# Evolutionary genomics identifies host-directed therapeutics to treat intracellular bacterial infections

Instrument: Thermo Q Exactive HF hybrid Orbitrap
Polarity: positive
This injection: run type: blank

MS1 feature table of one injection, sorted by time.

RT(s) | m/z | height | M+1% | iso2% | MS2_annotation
493 | 134.0972 | 1.5e6 | - | - |
496 | 210.1578 | 4.0e6 | 8 | - |
496 | 144.9822 | 2.0e6 | - | - |
497 | 118.0651 | 4.2e6 | - | - |
498 | 122.0812 | 6.4e6 | - | - |
498 | 156.0929 | 4.8e6 | 5 | 4 |
498 | 74.0965 | 1.5e6 | - | - |
500 | 118.0651 | 4.2e6 | - | - |
501 | 122.0812 | 5.9e6 | - | - |
502 | 74.0965 | 1.5e6 | - | - |
503 | 100.0757 | 1.8e6 | - | - |
504 | 122.0812 | 6.4e6 | - | - |
506 | 118.0651 | 4.1e6 | - | - |
506 | 365.1053 | 2.0e6 | 16 | 3 |
506 | 87.0917 | 2.0e6 | 5 | - |
506 | 74.0964 | 1.3e6 | - | - |
507 | 100.0757 | 2.0e6 | - | - |
509 | 93.0738 | 2.1e6 | - | - |
512 | 74.0965 | 1.4e6 | - | - |
512 | 174.1034 | 5.8e7 | 5 | 5 |
512 | 196.0855 | 1.4e7 | 5 | 5 |
512 | 173.0972 | 4.7e6 | - | - |
512 | 347.1996 | 2.1e6 | 9 | 10 |
512 | 106.0863 | 1.9e6 | - | - | C4H12NO2+
512 | 369.1815 | 1.8e6 | 11 | 7 |
512 | 157.0770 | 1.7e6 | 8 | - |
513 | 88.0695 | 3.2e6 | - | - |
513 | 89.0758 | 8.6e6 | - | - |
513 | 325.2039 | 3.1e6 | 12 | 4 |
514 | 118.0652 | 4.3e6 | - | - |
515 | 151.1016 | 2.4e7 | 8 | 9 |
515 | 152.1077 | 3.0e8 | 6 | 1 |
515 | 135.0812 | 1.0e8 | 5 | 1 |
515 | 134.0750 | 1.5e7 | - | - |
515 | 89.0758 | 1.4e7 | 4 | - |
515 | 88.0695 | 1.1e7 | 4 | 6 |
515 | 87.0633 | 3.6e6 | 4 | 11 |
515 | 303.2082 | 3.6e6 | 11 | - |
515 | 106.1024 | 2.4e6 | - | - |
515 | 176.1078 | 1.6e6 | - | - |
516 | 100.0757 | 2.3e6 | - | - |
518 | 174.0898 | 1.6e7 | 6 | 1 |
518 | 325.1902 | 2.1e6 | - | - |
518 | 173.0835 | 1.2e6 | - | - |
518 | 118.0651 | 4.3e6 | - | - |
519 | 88.0695 | 3.1e6 | - | - |
520 | 109.0687 | 1.6e7 | 3 | 1 |
520 | 63.0634 | 1.4e6 | - | - |
520 | 93.0738 | 1.3e6 | - | - |
520 | 61.0399 | 1.2e6 | - | - |
521 | 93.0738 | 1.4e6 | - | - |
521 | 74.0965 | 1.4e6 | - | - |
523 | 118.0651 | 4.5e6 | - | - |
524 | 151.0791 | 1.2e8 | 4 | - |
525 | 100.0757 | 2.2e6 | - | - |
525 | 195.0431 | 1.3e6 | - | - |
525 | 133.0687 | 2.4e7 | 5 | 1 |
525 | 87.0633 | 1.3e7 | 8 | - |
525 | 152.0826 | 1.1e7 | - | - |
525 | 153.0918 | 1.1e7 | 6 | 1 |
525 | 105.0738 | 6.2e6 | 5 | - |
525 | 86.0569 | 6.1e6 | - | - |
525 | 153.0835 | 2.6e6 | 6 | - |
525 | 106.0863 | 2.0e6 | - | - |
525 | 93.0738 | 1.3e6 | - | - |
525 | 132.0624 | 1.3e6 | - | - |
526 | 150.0730 | 7.9e6 | - | - |
526 | 173.0612 | 2.5e6 | 8 | - |
526 | 86.0571 | 5.2e6 | - | - |
526 | 151.0858 | 1.2e6 | - | - |
527 | 61.0398 | 1.2e6 | - | - |
528 | 118.0651 | 4.4e6 | - | - |
528 | 176.1030 | 5.2e6 | 7 | 2 | Citrulline, C6H13N3O3 [M+H]+
528 | 159.0764 | 1.6e6 | - | - | C6H11N2O3+
528 | 183.1469 | 1.5e6 | 7 | - |
529 | 198.0848 | 1.4e6 | - | - |
530 | 118.0651 | 4.4e6 | - | - |
530 | 122.0812 | 4.5e6 | - | - |
530 | 106.0863 | 1.7e6 | - | - |
532 | 100.0757 | 2.2e6 | - | - |
532 | 106.0863 | 2.0e6 | - | - |
532 | 74.0964 | 1.3e6 | - | - |
533 | 74.0965 | 1.2e6 | - | - |
533 | 122.0812 | 4.5e6 | - | - |
534 | 118.0651 | 4.1e6 | - | - |
534 | 147.1128 | 1.5e6 | 7 | - | C6H15N2O2+
535 | 93.0738 | 1.5e6 | - | - |
536 | 61.0398 | 1.2e6 | - | - |
537 | 118.0651 | 4.7e6 | - | - |
539 | 106.0863 | 1.8e6 | - | - |
539 | 74.0965 | 1.4e6 | - | - |
542 | 118.0651 | 4.7e6 | - | - |
543 | 100.0757 | 2.2e6 | - | - |
544 | 106.0863 | 1.9e6 | - | - | C4H12NO2+
545 | 100.0757 | 2.1e6 | - | - |
548 | 74.0965 | 1.3e6 | - | - |
548 | 61.0398 | 1.2e6 | - | - |
549 | 106.0863 | 1.9e6 | - | - | C4H12NO2+
550 | 100.0757 | 2.2e6 | - | - |
553 | 100.0757 | 2.1e6 | - | - |
553 | 61.0398 | 1.3e6 | - | - |
556 | 100.0757 | 2.0e6 | - | - |
557 | 61.0398 | 1.3e6 | - | - |
557 | 74.0965 | 1.3e6 | - | - |
559 | 118.0651 | 4.6e6 | - | - |
559 | 100.0757 | 2.1e6 | - | - |
560 | 106.0863 | 1.9e6 | - | - |
560 | 184.9855 | 1.2e6 | 7 | 38 |
561 | 118.0651 | 4.6e6 | - | - |
565 | 100.0757 | 2.2e6 | - | - |
565 | 74.0964 | 1.3e6 | - | - |
567 | 118.0651 | 4.7e6 | - | - |
568 | 74.0965 | 1.4e6 | - | - |
569 | 100.0757 | 2.1e6 | - | - |
569 | 183.1600 | 1.9e6 | 6 | - |
569 | 182.1627 | 1.4e8 | 7 | - |
569 | 181.1566 | 1.9e7 | - | - |
569 | 363.3183 | 3.9e6 | 15 | - |
569 | 385.3002 | 1.7e6 | 15 | - |
569 | 175.1189 | 1.4e6 | 7 | - | Arginine, C6H14N4O2 [M+H]+
570 | 204.1448 | 3.0e6 | 7 | - |
570 | 61.0398 | 1.3e6 | - | - |
572 | 100.0757 | 2.0e6 | - | - |
573 | 106.0863 | 2.4e6 | - | - | C4H12NO2+
573 | 74.0964 | 1.4e6 | - | - |
573 | 61.0398 | 1.3e6 | - | - |
573 | 156.0767 | 1.3e6 | 6 | - | histidine, C6H9N3O2 [M+H]+
574 | 155.1629 | 4.0e7 | 7 | - |
574 | 138.1364 | 7.7e6 | 7 | - |
574 | 92.1310 | 2.9e6 | 6 | - |
574 | 154.1567 | 1.3e6 | - | - |
576 | 140.1411 | 3.5e6 | 5 | - |
576 | 123.1145 | 1.5e6 | 5 | - |
576 | 74.0964 | 1.3e6 | - | - |
578 | 122.0812 | 2.5e6 | - | - |
579 | 118.0651 | 4.8e6 | - | - |
582 | 74.0965 | 1.3e6 | - | - |
583 | 184.9855 | 1.3e6 | 6 | - |
584 | 61.0398 | 1.4e6 | - | - |
585 | 100.0757 | 2.1e6 | - | - |
588 | 106.0863 | 2.3e6 | - | - |
589 | 74.0964 | 1.3e6 | - | - |
591 | 118.0651 | 4.8e6 | - | - |
591 | 100.0757 | 2.2e6 | - | - |
591 | 61.0398 | 1.5e6 | - | - |
592 | 118.0864 | 2.4e6 | - | - |
592 | 122.0812 | 1.5e6 | - | - |
592 | 61.0398 | 1.5e6 | - | - |
593 | 100.0757 | 2.2e6 | 7 | - |
595 | 118.0651 | 4.8e6 | - | - |
597 | 100.0757 | 2.1e6 | - | - |
597 | 61.0398 | 1.5e6 | - | - |
597 | 88.0757 | 1.3e6 | - | - | C4H10NO+
597 | 74.0964 | 1.5e6 | - | - |
600 | 61.0398 | 1.6e6 | - | - |
601 | 118.0651 | 4.8e6 | - | - |
602 | 100.0757 | 2.3e6 | - | - |
603 | 151.0352 | 1.8e6 | 4 | 16 |
604 | 88.0757 | 1.4e6 | - | - | C4H10NO+
605 | 118.0651 | 4.7e6 | - | - |
605 | 74.0965 | 1.4e6 | - | - |
607 | 118.0651 | 5.3e6 | 9 | - |
609 | 100.0757 | 2.2e6 | - | - |
612 | 61.0398 | 1.7e6 | - | - |
614 | 106.0863 | 2.2e6 | - | - | C4H12NO2+
614 | 74.0965 | 1.3e6 | - | - |
615 | 100.0757 | 2.3e6 | - | - |
616 | 88.0758 | 1.4e6 | - | - | C4H10NO+
618 | 106.0864 | 1.9e6 | - | - | C4H12NO2+
621 | 100.0757 | 2.3e6 | - | - |
621 | 61.0398 | 1.9e6 | - | - |
621 | 255.9441 | 1.5e6 | - | - |
621 | 167.0128 | 8.7e6 | 6 | 1 |
621 | 84.9597 | 1.3e6 | - | - |
623 | 125.9863 | 7.8e6 | - | - |
623 | 100.0757 | 2.3e6 | - | - |
623 | 143.9968 | 1.4e6 | 4 | - |
623 | 84.9597 | 1.4e6 | - | - |
627 | 118.0651 | 5.1e6 | - | - |
630 | 61.0398 | 2.0e6 | - | - |
631 | 100.0757 | 2.4e6 | - | - |
633 | 118.0652 | 4.9e6 | - | - |
634 | 100.0757 | 2.3e6 | - | - |
636 | 95.0491 | 1.2e6 | - | - | C6H7O+
636 | 125.9863 | 1.9e6 | - | - |
638 | 61.0398 | 2.1e6 | 2 | - |
639 | 74.0965 | 1.3e6 | - | - |
639 | 118.0651 | 5.2e6 | - | - |
639 | 100.0757 | 2.5e6 | - | - |
639 | 88.0757 | 2.0e6 | - | - | C4H10NO+
640 | 95.0492 | 1.2e6 | - | - | C6H7O+
641 | 74.0964 | 1.2e6 | - | - |
643 | 74.0964 | 1.3e6 | - | - |
644 | 100.0757 | 2.5e6 | - | - |
645 | 95.0492 | 1.2e6 | - | - | C6H7O+
646 | 88.0757 | 2.2e6 | - | - | C4H10NO+
646 | 106.0863 | 2.1e6 | - | - |
646 | 74.0964 | 1.2e6 | - | - |
648 | 100.0757 | 2.5e6 | - | - |
651 | 88.0757 | 2.3e6 | - | - | C4H10NO+
